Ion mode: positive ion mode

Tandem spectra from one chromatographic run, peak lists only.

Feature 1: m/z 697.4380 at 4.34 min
very strong, above 50% of base peak: 133.0808, 695.4169 | strong, 15-50%: 167.0695, 173.1122, 174.1219, 199.1423, 236.1739, 247.0762, 329.1850, 333.1872, 365.1871, 694.4260, 694.9467, 695.3557

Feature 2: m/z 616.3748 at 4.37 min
very strong, above 50% of base peak: 204.9719, 245.9376, 254.9217, 274.9292, 331.9520, 393.9735, 540.0024 | strong, 15-50%: 243.9351, 246.9170, 267.9396, 290.9305, 311.9475, 351.9661, 558.0082

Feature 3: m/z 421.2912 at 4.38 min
very strong, above 50% of base peak: 421.2932 | strong, 15-50%: 419.2427, 419.2829 | medium, 4-15%: 131.0880, 147.0844, 193.1216, 234.1168, 403.2750, 419.3348 | weak, below 4%: 217.7956, 235.1724, 249.0845, 330.2328, 361.2369

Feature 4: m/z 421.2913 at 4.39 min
very strong, above 50% of base peak: 421.2924 | strong, 15-50%: 403.2826, 419.2419, 419.2747 | medium, 4-15%: 111.0423, 123.0752, 165.1010, 181.0209, 205.1353, 235.0888, 282.1547, 338.6725, 361.2319, 419.1615

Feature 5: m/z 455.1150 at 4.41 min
very strong, above 50% of base peak: 285.0209, 455.1176 | strong, 15-50%: 130.0156, 156.0089, 216.1404, 282.1010, 287.0158, 326.1095, 453.2539 | medium, 4-15%: 135.0807, 150.0580, 172.0897, 286.0204, 343.1857

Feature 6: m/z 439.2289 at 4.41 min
very strong, above 50% of base peak: 439.2285 | strong, 15-50%: 195.1004, 436.2769, 437.2837 | medium, 4-15%: 83.0487, 115.0703, 151.9741, 187.0974, 188.1349, 222.0324, 249.1706, 318.2371, 319.1923, 437.2170

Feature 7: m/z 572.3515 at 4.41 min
very strong, above 50% of base peak: 572.3446 | strong, 15-50%: 274.1422, 315.1648, 458.0685, 569.8365 | medium, 4-15%: 109.0992, 133.0879, 201.1384, 258.1465, 326.1919, 351.2432, 351.8691, 479.2569, 479.2827

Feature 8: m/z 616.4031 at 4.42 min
very strong, above 50% of base peak: 289.9424, 477.9932, 540.0086 | strong, 15-50%: 89.0603, 245.9376, 247.9274, 267.9373, 274.9332, 287.9465, 352.9452, 413.9748, 455.9870, 475.9974, 558.0146

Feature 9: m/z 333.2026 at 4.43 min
very strong, above 50% of base peak: 333.2034 | strong, 15-50%: 331.1897 | medium, 4-15%: 85.0264, 127.0742, 178.0642, 203.0069, 237.1032, 245.1498, 246.0549, 263.1629, 269.1937, 280.2279, 306.1775, 313.1886

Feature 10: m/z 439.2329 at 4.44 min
very strong, above 50% of base peak: 439.2301 | strong, 15-50%: 294.1167, 437.2773 | medium, 4-15%: 130.0625, 133.0854, 153.0798, 212.1548, 232.0855, 264.1616, 285.0073, 312.1249, 367.1885, 373.0310, 433.7080

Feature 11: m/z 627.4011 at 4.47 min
very strong, above 50% of base peak: 624.0333 | strong, 15-50%: 177.1145, 625.0425, 625.3296 | medium, 4-15%: 124.0682, 133.0664, 178.1155, 227.9689, 232.9856, 254.1387, 317.2037, 607.3930, 621.9911, 624.3685

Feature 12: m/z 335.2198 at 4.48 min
very strong, above 50% of base peak: 335.2180 | medium, 4-15%: 272.2085, 333.2034 | weak, below 4%: 85.0636, 89.0606, 135.1217, 199.0653, 199.1148, 260.0659, 262.1189, 302.1803, 306.1274, 313.1421, 333.1538

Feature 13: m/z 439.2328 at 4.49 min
very strong, above 50% of base peak: 439.2326 | strong, 15-50%: 246.1505, 423.1257, 436.2729, 437.2529, 437.2906 | medium, 4-15%: 103.0432, 139.1169, 156.0142, 243.1918, 266.1087, 287.0193, 398.0118, 412.7127

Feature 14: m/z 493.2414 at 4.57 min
very strong, above 50% of base peak: 493.2458 | strong, 15-50%: 491.3021 | medium, 4-15%: 117.0898, 133.0846, 177.1103, 204.1363, 242.0878, 288.2604, 321.9887, 339.1956, 377.2158, 473.3212, 479.9966, 490.2239

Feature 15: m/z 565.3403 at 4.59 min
very strong, above 50% of base peak: 563.3607 | strong, 15-50%: 133.0872, 177.0504, 316.7625, 562.3363, 563.2906, 565.3328 | medium, 4-15%: 151.0729, 171.1004, 177.1129, 204.1263, 217.1172, 251.1572, 319.1775

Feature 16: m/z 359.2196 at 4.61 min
very strong, above 50% of base peak: 359.2185 | medium, 4-15%: 131.0499, 165.1258, 215.0814, 239.0728, 262.9948, 297.0165, 303.1447, 313.8460, 314.2693, 323.1950, 341.2065, 357.1945, 357.2442

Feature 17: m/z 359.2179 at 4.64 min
very strong, above 50% of base peak: 359.2187 | strong, 15-50%: 357.2054 | medium, 4-15%: 143.0938, 153.0779, 167.0371, 173.0649, 189.1253, 199.0962, 231.1328, 261.0440, 280.2667, 296.2714, 341.2048, 357.2661

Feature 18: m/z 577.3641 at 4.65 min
very strong, above 50% of base peak: 575.3271 | strong, 15-50%: 133.0842, 143.1061, 173.1127, 177.1130, 221.1353, 265.1724, 307.1480, 345.1693, 485.2178, 521.2898, 574.3383, 574.6643, 575.6596

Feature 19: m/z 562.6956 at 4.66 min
very strong, above 50% of base peak: 85.0627, 89.0616, 133.0857, 283.1759, 560.3165 | strong, 15-50%: 107.0321, 177.1180, 228.1315, 247.8175, 279.1803, 480.7807, 546.2995, 559.2786, 559.3200

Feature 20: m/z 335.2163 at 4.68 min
very strong, above 50% of base peak: 335.2176 | strong, 15-50%: 333.1995 | medium, 4-15%: 185.1171 | weak, below 4%: 147.0431, 147.1201, 193.0483, 199.1483, 245.1843, 271.2115, 289.1678, 289.2181, 316.2379, 317.2148, 318.1521

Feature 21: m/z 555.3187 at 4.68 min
very strong, above 50% of base peak: 555.3195 | strong, 15-50%: 89.0604, 115.0769, 133.0829, 203.0804, 335.2153, 539.3373, 553.3214 | medium, 4-15%: 143.1047, 168.1084, 245.1425, 299.1805, 495.2572, 536.5451

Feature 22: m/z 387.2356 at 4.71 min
very strong, above 50% of base peak: 387.2330 | medium, 4-15%: 118.0713, 137.0900, 159.1125, 173.0961, 173.1186, 175.1510, 215.1050, 346.8920, 369.2524, 371.3056, 384.2567, 385.2135, 385.2382

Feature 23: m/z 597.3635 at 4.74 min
very strong, above 50% of base peak: 597.3570 | strong, 15-50%: 89.0595, 133.0846, 177.1116, 233.1373, 594.3257, 595.3130, 595.3396, 595.3879 | medium, 4-15%: 124.0798, 161.1156, 173.1267, 210.1282, 518.2863

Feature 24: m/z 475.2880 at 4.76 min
very strong, above 50% of base peak: 475.2898 | strong, 15-50%: 473.2991 | medium, 4-15%: 133.0850, 208.1036, 225.0492, 241.1327, 250.1331, 286.1872, 306.1018, 323.6714, 404.7234, 417.1685, 429.2799, 433.5256

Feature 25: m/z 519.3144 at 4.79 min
very strong, above 50% of base peak: 517.3049, 519.3212 | strong, 15-50%: 516.3127 | medium, 4-15%: 89.0584, 117.0905, 133.0898, 177.1082, 221.7953, 315.1867, 359.2409, 459.2795, 501.3133, 504.6057, 515.9771

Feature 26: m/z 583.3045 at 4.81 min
very strong, above 50% of base peak: 583.3117 | strong, 15-50%: 89.0575, 133.0871, 171.1372, 581.3533 | medium, 4-15%: 115.0691, 173.1188, 175.1205, 177.1120, 197.0794, 217.1533, 580.0999, 580.3407, 581.2863

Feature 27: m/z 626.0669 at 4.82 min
very strong, above 50% of base peak: 623.0326 | strong, 15-50%: 622.0312, 624.0378 | medium, 4-15%: 133.0828, 331.9585, 540.0041, 541.0099, 559.0192 | weak, below 4%: 89.0599, 204.9742, 243.9376, 289.9410, 351.9610, 413.9809

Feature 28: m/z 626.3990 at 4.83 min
very strong, above 50% of base peak: 623.0337 | strong, 15-50%: 624.0349 | medium, 4-15%: 89.0579, 103.0732, 113.0570, 133.0845, 171.1335, 243.9413, 245.9360, 247.9303, 393.9698, 478.9971, 540.0012, 541.0091

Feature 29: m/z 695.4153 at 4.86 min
very strong, above 50% of base peak: 695.4135 | strong, 15-50%: 89.0588, 133.0855, 692.4111, 693.4225 | medium, 4-15%: 173.1173, 177.1088, 184.0721, 188.1030, 384.2175, 675.3539, 692.0762, 692.7392, 693.3793

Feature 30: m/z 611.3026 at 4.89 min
very strong, above 50% of base peak: 611.3098 | strong, 15-50%: 423.2057 | medium, 4-15%: 89.0576, 97.0653, 109.0994, 133.0884, 173.1163, 177.1133, 239.1381, 412.1992, 449.7524, 609.0305, 609.3112, 609.3799

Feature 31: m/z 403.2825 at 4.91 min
very strong, above 50% of base peak: 403.2811 | medium, 4-15%: 89.0569, 133.0838, 171.1405, 177.1188, 235.1222, 302.1460, 302.1821, 307.1812, 345.2434, 361.9878, 387.1172, 401.2332, 401.2697

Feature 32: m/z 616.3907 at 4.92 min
very strong, above 50% of base peak: 89.0587, 245.9389, 393.9730, 540.0074 | strong, 15-50%: 229.9199, 243.9426, 244.9247, 246.9194, 247.9342, 289.9366, 309.9522, 352.9422, 353.9530, 558.0123

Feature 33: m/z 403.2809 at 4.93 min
very strong, above 50% of base peak: 403.2859 | strong, 15-50%: 345.2377 | medium, 4-15%: 79.0569, 93.0674, 108.0485, 166.0206, 183.1200, 203.0928, 289.2158, 352.2560, 365.2176, 384.3325, 401.2210, 401.2602

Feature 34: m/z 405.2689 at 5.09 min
very strong, above 50% of base peak: 405.2703 | medium, 4-15%: 123.1131, 153.0866, 195.0645, 265.0915, 313.1483, 403.2784 | weak, below 4%: 133.0945, 219.1034, 247.1660, 328.1760, 342.1482, 343.2272, 346.2239

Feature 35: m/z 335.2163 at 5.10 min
very strong, above 50% of base peak: 335.2188 | medium, 4-15%: 109.0986, 288.2075, 307.1649, 316.1727, 333.1976 | weak, below 4%: 93.0684, 157.0747, 242.1267, 243.2221, 275.1692, 279.1214, 291.1948, 303.0511

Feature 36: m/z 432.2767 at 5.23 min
very strong, above 50% of base peak: 318.1714, 432.2794 | medium, 4-15%: 141.0677, 149.0580, 181.0043, 246.0745, 307.0238, 320.2078, 387.1548, 416.2809, 420.6655, 428.1794, 429.2602, 430.2574

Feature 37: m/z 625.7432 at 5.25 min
very strong, above 50% of base peak: 622.0283, 623.0303 | medium, 4-15%: 245.9376, 247.9326, 269.9341, 289.9422, 331.9546, 393.9714, 413.9776, 475.9896, 477.9917, 540.0096, 558.0242, 624.0349

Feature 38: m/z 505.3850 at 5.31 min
very strong, above 50% of base peak: 350.3155, 505.3886 | strong, 15-50%: 225.0979, 351.3136, 503.3366 | medium, 4-15%: 173.0765, 189.1617, 226.0980, 282.2841, 342.2620, 422.7391, 485.2727, 502.3235, 503.2703

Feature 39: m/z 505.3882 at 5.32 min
very strong, above 50% of base peak: 350.3145, 505.3830 | strong, 15-50%: 225.0973, 351.3183, 503.3380 | medium, 4-15%: 89.0581, 109.0664, 161.1259, 226.0997, 343.2613, 352.3202, 502.3457, 503.2341, 503.7239

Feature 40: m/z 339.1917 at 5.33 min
very strong, above 50% of base peak: 339.1950 | strong, 15-50%: 322.1896 | medium, 4-15%: 129.1150, 163.1138, 211.0589, 263.2110, 266.1345, 305.2652, 317.8446, 320.1366, 321.1850, 323.3108, 329.1770, 337.1963

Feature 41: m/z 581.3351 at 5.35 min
very strong, above 50% of base peak: 173.1110, 579.3485 | strong, 15-50%: 115.0766, 125.0923, 133.0842, 155.0976, 171.1000, 185.1161, 196.0891, 333.2063, 384.7156, 395.2361, 533.2242, 578.3406

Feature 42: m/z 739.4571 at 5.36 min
very strong, above 50% of base peak: 739.4650 | strong, 15-50%: 131.0864, 173.1195, 580.3412, 737.4045, 737.4975 | medium, 4-15%: 117.0899, 191.1289, 327.1992, 397.2345, 551.3565, 552.3652, 607.8084, 735.4183

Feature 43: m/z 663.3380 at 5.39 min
very strong, above 50% of base peak: 663.3341 | medium, 4-15%: 81.0711, 89.0537, 133.0833, 147.1008, 173.1185, 184.0720, 228.1280, 395.2923, 585.0991, 614.3132, 660.4421, 661.3888, 661.4310

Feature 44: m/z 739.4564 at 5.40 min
very strong, above 50% of base peak: 739.4556 | strong, 15-50%: 89.0591, 133.0868, 177.1185, 184.0714, 736.4459, 737.5057 | medium, 4-15%: 115.0691, 129.0901, 261.1339, 265.1706, 377.7327, 385.2468, 579.3478

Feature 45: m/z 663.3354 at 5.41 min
very strong, above 50% of base peak: 663.3394 | strong, 15-50%: 89.0586, 133.0864, 177.1125 | medium, 4-15%: 146.0926, 184.0709, 189.0500, 227.1281, 249.1040, 283.1558, 461.2808, 660.3925, 661.3619, 661.4091

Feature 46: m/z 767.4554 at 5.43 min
very strong, above 50% of base peak: 767.4521 | strong, 15-50%: 353.2354, 763.4387, 765.4348 | medium, 4-15%: 89.0583, 133.0861, 227.1228, 269.1309, 283.0246, 303.2305, 335.2189, 579.3572, 764.4547, 764.5495

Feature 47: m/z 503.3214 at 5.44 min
very strong, above 50% of base peak: 350.3168, 503.3185 | strong, 15-50%: 225.0969, 351.3192, 501.3132 | medium, 4-15%: 151.0875, 326.3054, 347.1780, 350.3665, 418.1599, 483.8403, 485.3194, 499.7833, 500.3602

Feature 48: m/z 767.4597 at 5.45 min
very strong, above 50% of base peak: 767.4616 | medium, 4-15%: 89.0582, 133.0830, 209.1157, 387.1770, 579.3633, 749.4464, 764.4497, 764.6991, 765.3979, 765.4789 | weak, below 4%: 184.0697, 227.1238, 437.2207

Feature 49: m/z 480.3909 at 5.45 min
very strong, above 50% of base peak: 350.3139, 480.3880 | strong, 15-50%: 200.1042, 478.4089 | medium, 4-15%: 126.0621, 199.1674, 201.1148, 240.2666, 241.2710, 281.2987, 351.3186, 369.1433, 405.1572, 478.2745

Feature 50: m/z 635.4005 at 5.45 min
very strong, above 50% of base peak: 635.4000 | strong, 15-50%: 633.3634, 633.4305 | medium, 4-15%: 89.0587, 131.0849, 133.0827, 175.1161, 227.1999, 319.2228, 353.2306, 419.2353, 547.3443, 567.3388, 633.3138

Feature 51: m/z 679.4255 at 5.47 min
very strong, above 50% of base peak: 679.4250 | strong, 15-50%: 677.4068 | medium, 4-15%: 89.0599, 99.0783, 133.0855, 147.1009, 184.0671, 191.1297, 231.0459, 285.0983, 355.2820, 491.3109, 660.4225, 677.3729

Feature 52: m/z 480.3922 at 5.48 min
very strong, above 50% of base peak: 350.3183, 480.3893 | strong, 15-50%: 478.4114 | medium, 4-15%: 133.0785, 184.0745, 197.1896, 199.1664, 200.1024, 281.2937, 351.3206, 351.3585, 405.1610, 406.1679, 478.3716

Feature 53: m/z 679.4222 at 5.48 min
very strong, above 50% of base peak: 679.4203 | strong, 15-50%: 89.0605, 175.0947, 677.3934, 677.4396 | medium, 4-15%: 93.0676, 115.0745, 167.1142, 184.0760, 223.1438, 295.1924, 335.1562, 371.1564, 491.3069

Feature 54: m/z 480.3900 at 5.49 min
very strong, above 50% of base peak: 350.3147, 480.3904 | strong, 15-50%: 199.1700, 478.4100 | medium, 4-15%: 123.0434, 158.0138, 163.1081, 200.1039, 201.1027, 281.2980, 351.3220, 352.3117, 387.1494, 477.2858

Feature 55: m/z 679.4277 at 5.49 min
very strong, above 50% of base peak: 679.4253 | strong, 15-50%: 676.4280, 677.3531, 677.3771, 677.4318 | medium, 4-15%: 89.0574, 117.0931, 127.0769, 133.0878, 224.1352, 316.0531, 478.7801, 489.2971, 554.9390

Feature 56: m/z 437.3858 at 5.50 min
very strong, above 50% of base peak: 437.3839 | strong, 15-50%: 157.0982, 435.3193, 435.3677 | medium, 4-15%: 155.0797, 435.2745 | weak, below 4%: 133.0863, 139.0840, 157.0697, 158.0984, 199.1726, 200.1373, 207.1315, 434.3798

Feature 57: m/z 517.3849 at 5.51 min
very strong, above 50% of base peak: 517.3829 | strong, 15-50%: 184.0756, 515.3017, 515.3630 | medium, 4-15%: 191.1429, 199.1619, 219.1136, 281.1613, 282.2791, 385.2658, 391.4433, 410.2918, 453.1631, 498.3560

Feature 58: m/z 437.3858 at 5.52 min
very strong, above 50% of base peak: 437.3852 | strong, 15-50%: 435.3184, 435.3713 | medium, 4-15%: 157.0954 | weak, below 4%: 89.0574, 131.0737, 155.0771, 158.0980, 200.1537, 240.2543, 281.2909, 416.0645, 434.3817, 435.2581

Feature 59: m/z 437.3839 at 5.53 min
very strong, above 50% of base peak: 437.3846 | strong, 15-50%: 157.0970, 435.3154 | medium, 4-15%: 435.2777, 435.3691 | weak, below 4%: 99.9822, 139.0824, 155.0798, 179.1776, 200.1360, 216.1084, 298.1414, 307.3051, 325.3160

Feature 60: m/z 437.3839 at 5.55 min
very strong, above 50% of base peak: 437.3859 | strong, 15-50%: 157.0957, 435.3197, 435.3679 | weak, below 4%: 109.1021, 121.1024, 139.0791, 155.0819, 158.0992, 200.1403, 240.2697, 325.3183, 371.1646, 435.2622
